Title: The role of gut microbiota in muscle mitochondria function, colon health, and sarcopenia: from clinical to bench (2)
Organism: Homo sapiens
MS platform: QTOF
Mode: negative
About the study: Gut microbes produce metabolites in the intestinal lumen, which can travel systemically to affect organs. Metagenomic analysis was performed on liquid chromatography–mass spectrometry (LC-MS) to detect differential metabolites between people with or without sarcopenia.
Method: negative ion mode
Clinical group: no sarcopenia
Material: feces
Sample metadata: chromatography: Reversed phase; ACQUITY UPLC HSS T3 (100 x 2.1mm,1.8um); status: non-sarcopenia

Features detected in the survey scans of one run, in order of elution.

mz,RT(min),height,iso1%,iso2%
405.827,13.00,3.2e2,-,-
260.874,13.02,2.8e2,-,-
248.845,13.03,4.7e2,-,-
257.924,13.03,3.1e2,-,-
223.822,13.05,3.9e2,-,-
221.825,13.06,5.2e2,-,-
194.886,13.06,3.7e2,-,-
393.893,13.08,3.0e2,-,-
368.790,13.09,3.0e2,-,-
255.821,13.11,3.7e2,-,-
245.863,13.12,5.4e2,-,-
305.797,13.14,5.0e2,-,-
198.907,13.14,3.1e2,-,-
181.937,13.16,4.0e2,-,-
180.831,13.16,3.2e2,-,-
514.891,13.16,2.7e2,-,-
283.264,13.17,3.4e2,-,-
255.233,13.17,2.9e2,-,-
226.824,13.18,2.8e2,-,-
221.825,13.18,6.3e2,-,-
172.881,13.18,4.7e2,-,-
393.893,13.18,3.0e2,-,-
275.824,13.19,2.6e2,-,-
291.989,13.21,2.7e2,-,-
157.863,13.23,3.9e2,-,-
203.858,13.23,3.3e2,-,-
255.232,13.27,3.5e2,-,-
273.826,13.27,3.0e2,-,-
955.968,13.27,2.8e2,-,-
207.967,13.28,2.9e2,-,-
223.822,13.29,3.4e2,-,-
326.753,13.29,2.8e2,-,-
226.825,13.29,2.6e2,-,-
160.810,13.32,4.4e2,-,-
59.015,13.33,3.0e2,-,-
168.913,13.35,3.3e2,-,-
180.830,13.35,2.4e2,-,-
200.945,13.37,3.3e2,-,-
217.860,13.40,3.4e2,-,-
281.248,13.41,3.4e2,-,-
149.917,13.41,3.2e2,-,-
393.892,13.41,3.2e2,-,-
150.938,13.42,3.8e2,-,-
245.866,13.42,6.4e2,-,-
87.926,13.42,3.6e2,-,-
172.881,13.42,3.1e2,-,-
186.883,13.46,4.8e2,-,-
185.876,13.46,3.9e2,-,-
326.753,13.49,5.1e2,-,-
59.015,13.49,3.7e2,-,-
195.907,13.49,3.0e2,-,-
200.945,13.49,2.6e2,-,-
208.930,13.50,4.1e2,-,-
198.907,13.50,4.1e2,-,-
203.858,13.51,3.1e2,-,-
955.968,13.52,2.2e2,-,-
255.232,13.57,4.1e2,-,-
393.892,13.57,3.3e2,-,-
227.931,13.59,4.4e2,-,-
1036.993,13.59,2.9e2,-,-
270.829,13.60,3.0e2,-,-
117.020,13.62,3.4e2,-,-
204.863,13.62,2.8e2,-,-
119.947,13.62,3.9e2,-,-
203.858,13.64,3.0e2,-,-
393.892,13.65,3.5e2,-,-
245.866,13.67,5.8e2,-,-
146.939,13.69,3.5e2,-,-
195.769,13.71,3.5e2,-,-
168.914,13.71,3.2e2,-,-
267.940,13.71,3.1e2,-,-
192.934,13.72,3.2e2,-,-
160.810,13.72,3.6e2,-,-
204.863,13.72,2.9e2,-,-
245.864,13.74,6.1e2,-,-
183.878,13.75,3.0e2,-,-
139.873,13.75,2.9e2,-,-
305.797,13.75,2.4e2,-,-
195.907,13.78,3.2e2,-,-
78.960,13.79,3.2e2,-,-
168.914,13.80,2.8e2,-,-
292.895,13.82,2.7e2,-,-
281.248,13.82,3.0e2,-,-
150.938,13.82,2.6e2,-,-
194.956,13.85,3.0e2,-,-
119.037,13.85,2.8e2,-,-
393.892,13.88,3.2e2,-,-
87.926,13.89,2.6e2,-,-
192.934,13.92,2.9e2,-,-
